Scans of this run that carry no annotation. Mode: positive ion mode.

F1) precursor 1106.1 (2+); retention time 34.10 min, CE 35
40-100%: 1069.6	1087.5	1088.6	1091.7	1333.8 | 10-40%: 878.5	956.7	991.7	1089.6	1220.7	1334.9	1432.8	1547.8	1548.9

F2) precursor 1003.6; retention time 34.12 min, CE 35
40-100%: 777.4	985.6	986.6 | 10-40%: 447.4	633.4	690.6	759.5	890.7	967.7	968.7	984.5 | 0-10%: 760.6	811.4	959.6

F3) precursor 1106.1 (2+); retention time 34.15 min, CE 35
40-100%: 1069.5	1087.7	1088.8	1333.8	1547.8 | 10-40%: 779.5	878.6	956.6	991.6	1091.7	1220.7	1432.9	1433.9	1548.9

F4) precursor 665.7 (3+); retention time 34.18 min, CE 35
40-100%: 647.4	648.4	792.1 | 10-40%: 438.3	551.3	552.4	553.4	620.6	630.4	637.5	649.5	656.7	712.0	877.1

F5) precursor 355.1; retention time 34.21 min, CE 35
40-100%: 267.0 | 10-40%: 284.9 | 0-10%: 336.4	337.2	339.2

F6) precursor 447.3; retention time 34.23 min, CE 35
40-100%: 175.1	276.3	395.4	412.4	429.3	430.4 | 10-40%: 258.2	368.3	385.4	386.4	394.3	403.4	411.6	428.7

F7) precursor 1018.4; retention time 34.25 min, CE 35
40-100%: 1000.6 | 10-40%: 982.5	1000.0 | 0-10%: 887.5	947.4	955.7	973.6	989.8	990.6	999.0	1001.4

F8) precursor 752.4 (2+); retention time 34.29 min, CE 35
40-100%: 622.6 | 0-10%: 598.4	1243.8	1244.8

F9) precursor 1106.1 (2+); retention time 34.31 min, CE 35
40-100%: 1069.6	1087.6	1088.7	1091.6	1333.9	1547.9 | 10-40%: 779.6	878.6	991.6	1070.6	1220.7	1432.9	1549.0	1808.9

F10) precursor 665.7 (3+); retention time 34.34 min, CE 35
40-100%: 647.4	648.4	712.1	792.1 | 10-40%: 395.2	480.0	528.4	551.4	630.3	631.4	637.3	649.4	877.1 | 0-10%: 656.7

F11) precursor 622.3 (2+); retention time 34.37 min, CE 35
40-100%: 598.4	603.6	604.3	612.8	697.5	768.5	896.6	1059.6 | 10-40%: 476.4	547.3	601.7	605.3	607.1	1146.7

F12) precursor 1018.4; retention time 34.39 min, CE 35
40-100%: 1000.5 | 10-40%: 982.5	999.6 | 0-10%: 774.6	887.4	905.3	986.9	990.5	991.3	1001.3

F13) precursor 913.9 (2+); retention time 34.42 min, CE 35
40-100%: 777.5	896.2 | 10-40%: 447.4	690.5	809.6	882.7	887.2	890.8	892.2	895.3	1000.6	1032.4	1050.5	1362.6

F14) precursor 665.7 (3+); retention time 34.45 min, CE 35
40-100%: 712.1	792.1 | 10-40%: 528.5	551.2	647.4	648.5	649.5 | 0-10%: 438.1	480.4	552.3	631.5	637.5	656.8	877.3

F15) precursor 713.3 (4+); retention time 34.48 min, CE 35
40-100%: 470.4	561.4	569.5	640.5	691.1	695.3	696.3	704.7	742.6	807.5	813.7	863.0 | 10-40%: 570.4	703.9

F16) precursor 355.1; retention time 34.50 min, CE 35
40-100%: 267.0 | 10-40%: 285.0 | 0-10%: 336.4	337.1	339.2

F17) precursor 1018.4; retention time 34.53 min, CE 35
40-100%: 1000.6 | 10-40%: 999.9 | 0-10%: 774.6	887.5	929.5	961.9	973.4	982.5	987.7	990.1	990.8	1001.5

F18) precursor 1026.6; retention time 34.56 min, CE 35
40-100%: 636.2	749.4 | 10-40%: 394.2	507.3	575.3	586.3	618.3	654.3	699.5	722.5	731.4	767.5	862.5	1008.7

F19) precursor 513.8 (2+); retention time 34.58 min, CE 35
40-100%: 504.9	716.5 | 10-40%: 283.2	311.1 | 0-10%: 495.1	615.6	698.4

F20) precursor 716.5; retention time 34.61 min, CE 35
40-100%: 344.3	439.3	457.2	502.5	552.5 | 10-40%: 215.2	260.3	373.4	421.2	429.3	484.4	570.4	672.7	698.6

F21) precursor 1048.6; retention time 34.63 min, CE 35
40-100%: 920.6 | 0-10%: 676.4	807.7	902.7	983.8	1004.8	1025.9	1029.4	1030.1	1030.9	1031.8

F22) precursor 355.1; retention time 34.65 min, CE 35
40-100%: 267.0 | 10-40%: 284.9 | 0-10%: 337.1	339.1

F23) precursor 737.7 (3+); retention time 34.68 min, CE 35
40-100%: 403.3	663.5	711.2	726.6	766.8	791.6	878.5	896.5	905.3	997.9	1033.0	1033.7 | 10-40%: 962.3	1024.5

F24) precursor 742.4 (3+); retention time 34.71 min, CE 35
40-100%: 417.3	530.4	677.5	710.9	724.4	725.4	731.4	766.5	805.6	848.7	878.6	905.2	997.9	1033.1

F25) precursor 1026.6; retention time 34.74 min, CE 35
40-100%: 636.3	749.4 | 10-40%: 439.0	507.2	586.4	654.3	699.5	716.6	722.5	731.4	767.5	862.5	1007.8	1008.7

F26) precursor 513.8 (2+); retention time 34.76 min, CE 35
40-100%: 504.9	716.5 | 10-40%: 283.2	301.3	311.1	495.3	677.2 | 0-10%: 412.3	496.2	601.5	602.6	615.5	698.5	936.6

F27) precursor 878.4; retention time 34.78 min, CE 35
40-100%: 850.6	860.5	861.6 | 10-40%: 664.5	761.4	765.6	779.6	833.6	842.3	843.4	859.5 | 0-10%: 551.4	764.8	850.0

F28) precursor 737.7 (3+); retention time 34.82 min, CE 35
40-100%: 403.2	663.4	710.9	726.5	791.4	878.6	896.8	905.0	905.7	962.4	998.0	1024.5	1032.9	1033.6

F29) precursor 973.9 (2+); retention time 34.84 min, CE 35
40-100%: 690.5	777.5 | 10-40%: 447.3	633.5	890.6	956.2	1003.6	1039.2	1152.6	1170.5	1239.7	1257.6	1482.6	1500.6

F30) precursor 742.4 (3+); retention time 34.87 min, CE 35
40-100%: 723.7	724.5 | 10-40%: 530.4	677.7	706.6	707.6	710.9	725.5	730.9	766.3	805.5	1024.6	1033.1	1120.8

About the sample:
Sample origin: Homo sapiens
Instrument: Thermo LTQ XL
Method: gel loaded with 2ug_Protein
Material: sweat
Treatment: exercise on treadmill
Fraction: gel slice K
This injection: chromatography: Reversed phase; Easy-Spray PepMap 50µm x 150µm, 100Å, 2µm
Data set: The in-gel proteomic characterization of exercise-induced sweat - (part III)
